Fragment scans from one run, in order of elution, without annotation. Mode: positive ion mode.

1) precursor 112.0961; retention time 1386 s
85.079/100;71.087/22;82.960/11;58.019/8;68.987/2

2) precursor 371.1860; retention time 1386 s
133.104/100;177.137/88;283.149/37;327.224/33;221.116/30;265.059/30;353.136/12;239.129/9;309.163/7;195.121/4;174.941/3;131.042/2;355.060/1;178.132/1

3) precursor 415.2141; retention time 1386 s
177.105/100;133.108/96;371.176/63;327.242/46;221.042/44;309.102/32;265.144/25;397.216/21;283.216/13;353.241/11;239.140/6;219.114/6;175.128/5;131.139/4

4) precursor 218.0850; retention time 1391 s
172.081/100;190.101/60;144.064/17;173.096/17;200.093/15;162.170/12;163.966/8;177.057/8;136.058/8;191.075/6;138.127/6;161.079/6;165.912/6;176.029/6

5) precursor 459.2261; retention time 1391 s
177.088/100;415.246/99;371.205/83;221.155/83;133.139/63;265.077/39;441.272/37;353.135/34;309.182/29;283.194/27;416.191/20;327.182/16;175.208/11;178.004/11

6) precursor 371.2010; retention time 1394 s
133.092/100;177.083/86;283.209/36;327.182/33;265.127/25;221.060/20;353.202/12;355.068/9;356.099/7;309.241/6;239.107/4;195.101/3;131.081/3;174.973/2

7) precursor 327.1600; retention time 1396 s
133.127/100;177.143/51;221.125/20;239.100/18;283.169/17;309.182/8;265.158/5;284.023/2;134.008/2;240.057/2;222.025/2;195.183/2;131.030/1;134.908/1

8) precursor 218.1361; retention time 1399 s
172.067/100;190.081/62;200.072/19;162.074/18;144.114/13;173.065/13;191.094/12;136.053/11;177.065/9;163.941/8;138.008/8;189.124/7;166.091/7;175.206/6

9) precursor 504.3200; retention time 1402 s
445.234/100;446.290/21;458.109/11;392.104/8;309.248/7;265.280/4;459.219/4;177.104/3;162.967/3;421.976/3;415.244/2;393.121/2;423.224/2;391.139/2

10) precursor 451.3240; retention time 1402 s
283.159/100;405.773/24;406.795/11;360.769/9;361.779/7;177.005/5;283.894/4;257.245/4;133.034/2;404.823/2;423.777/2;359.745/1;221.159/1;301.267/1

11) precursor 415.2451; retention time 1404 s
133.099/100;177.130/96;371.220/59;327.217/57;221.105/45;309.125/32;265.119/31;397.200/20;283.136/13;353.201/9;239.190/7;175.070/6;223.197/4;131.038/4

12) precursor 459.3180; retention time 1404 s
177.103/100;415.235/71;371.214/59;133.086/50;265.072/42;221.089/40;309.244/32;353.170/23;441.244/22;327.203/16;175.081/10;416.284/10;283.176/9;397.182/7

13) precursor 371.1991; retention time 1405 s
133.076/100;177.136/93;283.137/40;327.215/39;221.133/25;265.096/21;353.200/16;355.052/6;309.180/6;239.137/5;175.066/3;195.062/3;131.080/2;328.029/1

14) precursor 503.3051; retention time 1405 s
459.266/100;177.119/77;415.251/66;265.142/49;221.044/45;309.185/37;353.164/30;397.237/29;485.241/23;371.169/19;327.171/16;219.067/13;175.138/9;441.221/9

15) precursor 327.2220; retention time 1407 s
133.057/100;177.093/51;221.216/22;239.113/20;283.167/20;309.127/8;265.075/4;177.912/3;195.116/2;134.069/2;89.097/1;131.143/1;240.001/1

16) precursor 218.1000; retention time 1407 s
171.997/100;190.046/55;200.125/20;172.982/19;162.019/17;144.087/15;191.147/11;177.079/11;163.977/9;136.078/9;138.105/8;134.100/6;189.095/6;175.111/5

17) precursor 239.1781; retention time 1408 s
133.112/100;89.062/44;177.092/28;195.106/10;151.122/9;221.113/4

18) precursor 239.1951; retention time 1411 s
133.091/100;89.047/40;177.083/26;151.072/9;195.124/8;221.118/4;134.043/2

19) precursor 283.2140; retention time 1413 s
133.086/100;177.091/89;89.040/50;239.157/18;195.123/16;221.145/8;265.231/6;134.083/4;177.999/3;240.058/2;196.028/2;222.252/2;266.273/1;131.169/1

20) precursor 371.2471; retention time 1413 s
133.086/100;177.064/87;283.176/40;327.225/38;221.142/26;265.114/26;353.266/18;309.018/5;239.093/4;195.078/4;175.145/3;221.933/3;131.086/3;179.103/2

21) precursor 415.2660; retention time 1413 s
133.044/100;177.109/96;371.205/60;327.182/54;221.131/44;309.181/30;265.147/27;397.218/23;283.159/11;353.200/9;239.180/7;175.113/7;219.193/4;195.145/3

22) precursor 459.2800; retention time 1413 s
177.127/100;415.271/74;371.190/60;133.090/50;221.143/37;309.161/35;265.126/32;353.162/25;441.177/18;327.190/17;283.112/12;239.144/10;175.052/10;372.234/7

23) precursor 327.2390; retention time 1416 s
133.077/100;177.124/49;221.165/20;239.118/20;283.120/18;309.206/10;265.099/4;195.081/2;134.115/2;221.936/2;89.120/1;178.027/1;239.893/1;175.179/1

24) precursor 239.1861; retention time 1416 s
133.109/100;89.123/45;177.072/34;195.099/11;151.101/9;221.188/4;133.996/2

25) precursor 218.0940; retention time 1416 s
172.076/100;190.131/44;144.006/15;173.077/15;200.099/14;162.108/14;191.044/13;147.104/8;189.207/7;136.130/7;177.006/7;164.018/6;138.031/6;166.057/6

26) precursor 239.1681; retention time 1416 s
133.109/100;89.105/44;177.093/31;151.118/10;195.121/10;221.160/4

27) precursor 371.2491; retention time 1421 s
133.097/100;177.088/91;283.129/40;327.169/35;265.112/29;353.158/19;221.114/17;177.925/10;354.953/8;309.171/7;328.213/6;355.871/6;239.244/5;222.054/4

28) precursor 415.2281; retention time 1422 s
133.111/100;177.101/88;327.147/66;371.159/50;221.122/32;309.165/29;265.148/28;397.169/24;283.225/14;353.150/12;174.977/11;239.119/7;223.091/6;195.045/5

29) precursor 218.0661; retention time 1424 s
172.100/100;190.050/46;200.102/15;144.146/14;173.043/14;162.071/12;164.011/8;136.052/7;176.996/7;191.086/7;138.132/5;189.101/5;134.148/4;175.118/4

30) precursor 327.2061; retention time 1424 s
133.093/100;177.065/51;239.116/19;221.164/18;283.162/17;309.158/8;265.075/4;134.053/3;178.049/3;195.123/2;222.071/2;284.184/2

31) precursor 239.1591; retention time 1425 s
133.078/100;89.016/48;177.137/28;151.107/10;195.137/10;221.094/3;134.020/2

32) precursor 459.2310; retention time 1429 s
133.082/100;177.076/95;221.165/79;415.311/79;371.188/57;309.106/49;353.166/48;265.170/48;327.134/40;416.365/16;175.044/10;441.195/8;239.074/7;219.110/7

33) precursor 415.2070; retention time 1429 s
133.080/100;177.041/87;221.089/62;371.176/43;327.210/36;309.131/34;265.155/17;397.443/15;239.067/15;283.144/11;372.279/11;219.210/10;161.004/9;353.224/8

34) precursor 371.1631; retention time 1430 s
133.128/100;177.130/90;283.126/42;327.154/37;221.156/27;265.137/24;353.194/18;309.214/6;239.080/5;175.076/4;283.947/3;267.242/3;328.318/2;222.008/2

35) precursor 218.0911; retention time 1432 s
172.098/100;190.090/57;144.064/18;191.139/16;200.012/16;173.127/12;162.094/11;161.083/8;147.070/7;136.037/6;138.057/6;165.994/6;177.037/5;144.943/5

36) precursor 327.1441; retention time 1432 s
133.051/100;177.116/49;221.148/24;239.122/20;283.168/15;309.126/10;265.174/5;284.165/2;195.104/2;89.045/1;221.977/1;310.092/1

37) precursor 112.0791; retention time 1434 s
85.052/100;70.985/17;83.034/10;57.982/6;69.007/2

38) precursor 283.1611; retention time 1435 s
133.068/100;177.065/83;89.028/47;239.149/18;195.132/16;265.230/7;221.085/7;175.963/2;151.073/2;134.167/1;174.995/1;178.079/1

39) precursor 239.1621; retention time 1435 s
133.077/100;89.007/37;177.115/31;195.087/9;151.100/8;221.083/3;134.073/2;177.959/1

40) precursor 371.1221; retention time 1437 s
133.083/100;177.136/83;283.146/59;327.212/54;221.122/36;265.169/16;239.104/10;353.184/7;309.107/5;239.849/3;264.333/2;175.080/2;328.301/2;218.767/2

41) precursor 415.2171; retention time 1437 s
133.076/100;327.104/74;177.112/55;371.197/45;221.065/39;265.159/26;309.027/23;239.149/14;397.246/12;283.297/12;219.122/7;372.136/3

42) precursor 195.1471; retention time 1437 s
133.154/100;89.125/100;177.115/45;151.079/18;107.080/9

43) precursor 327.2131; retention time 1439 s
133.078/100;177.067/49;221.126/22;239.148/21;283.139/20;309.229/8;265.116/5;133.980/5;178.160/3;240.046/2;284.120/2;195.142/2;222.137/1;175.144/1

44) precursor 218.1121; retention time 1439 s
172.053/100;190.052/54;172.965/23;200.097/18;144.112/15;162.133/12;164.129/11;138.007/10;191.105/9;136.072/9;177.040/8;189.028/5;161.094/5;147.072/5

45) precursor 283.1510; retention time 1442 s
133.136/100;177.157/86;89.070/50;195.196/17;239.143/14;221.141/7;265.101/3;133.931/3;240.203/2;151.039/1;178.139/1

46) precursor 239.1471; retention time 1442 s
133.124/100;89.078/40;177.101/28;195.132/13;151.078/6;221.177/3;134.080/2

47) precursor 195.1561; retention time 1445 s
133.143/100;89.042/98;177.099/53;151.079/23;107.051/14;134.076/2

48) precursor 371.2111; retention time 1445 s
177.054/100;133.057/98;283.152/50;221.143/36;327.140/36;265.088/19;353.163/15;309.161/10;355.058/8;239.260/6;284.104/5;178.035/5;355.966/5;195.140/4

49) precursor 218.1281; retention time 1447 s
172.075/100;190.065/48;162.112/16;200.024/15;173.098/14;144.062/12;191.133/9;147.050/8;177.024/8;189.070/6;136.007/6;134.034/6;201.071/5;166.047/5

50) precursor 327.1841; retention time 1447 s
133.069/100;177.086/45;239.115/20;283.202/17;221.102/17;309.190/13;265.171/6;133.950/4;177.995/3;131.111/2;239.908/2;195.029/2;284.117/2;222.032/2

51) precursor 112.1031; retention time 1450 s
85.050/100;71.006/19;83.009/11;57.994/7;69.021/1

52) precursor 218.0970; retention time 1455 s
172.015/100;190.100/57;200.109/21;162.093/18;172.911/18;144.087/16;136.051/12;164.087/12;177.011/11;191.110/9;147.099/9;189.074/7;134.100/6;137.985/6

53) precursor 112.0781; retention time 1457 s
84.994/100;71.012/21;83.045/10;57.972/8;68.969/1

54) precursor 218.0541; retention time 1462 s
172.072/100;190.090/52;200.092/21;173.092/17;162.028/15;144.032/13;177.004/11;191.068/9;136.074/9;138.106/8;164.033/7;165.990/6;161.057/4;188.907/4

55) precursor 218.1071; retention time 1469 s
172.039/100;190.080/53;200.105/18;173.019/17;144.073/16;162.109/14;164.099/11;138.043/9;136.096/7;177.120/7;166.023/5;134.055/5;201.139/5;148.059/5

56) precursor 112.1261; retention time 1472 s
85.090/100;71.084/21;83.052/10;57.909/6;68.935/2

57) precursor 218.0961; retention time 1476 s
172.126/100;190.109/53;162.053/16;200.122/15;173.141/15;144.127/13;176.977/11;164.095/8;191.106/8;138.078/8;136.066/8;189.172/7;134.128/6;161.034/5

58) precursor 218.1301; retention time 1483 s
172.078/100;190.096/58;200.073/19;162.059/15;173.040/15;144.083/14;136.084/12;177.057/10;191.046/7;138.170/7;189.080/7;164.040/6;134.130/6;166.168/5

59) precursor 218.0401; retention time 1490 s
172.075/100;190.116/58;200.077/14;144.122/13;162.042/12;173.072/9;177.065/8;136.033/8;164.095/7;166.029/7;138.096/7;189.136/6;147.091/5;134.117/5

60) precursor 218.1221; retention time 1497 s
172.041/100;190.127/56;144.070/15;200.134/14;162.049/13;173.010/13;136.135/10;134.106/8;191.168/8;164.063/7;176.996/7;138.002/6;201.055/6;166.040/6

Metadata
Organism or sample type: Trichophyton erinacei
Mass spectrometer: Orbitrap Fusion
Extract: HP-20 resin, acetone eluate
Medium: Sabouraud dextrose broth
Strain: IMI 101051
Material: culture broth extract
Data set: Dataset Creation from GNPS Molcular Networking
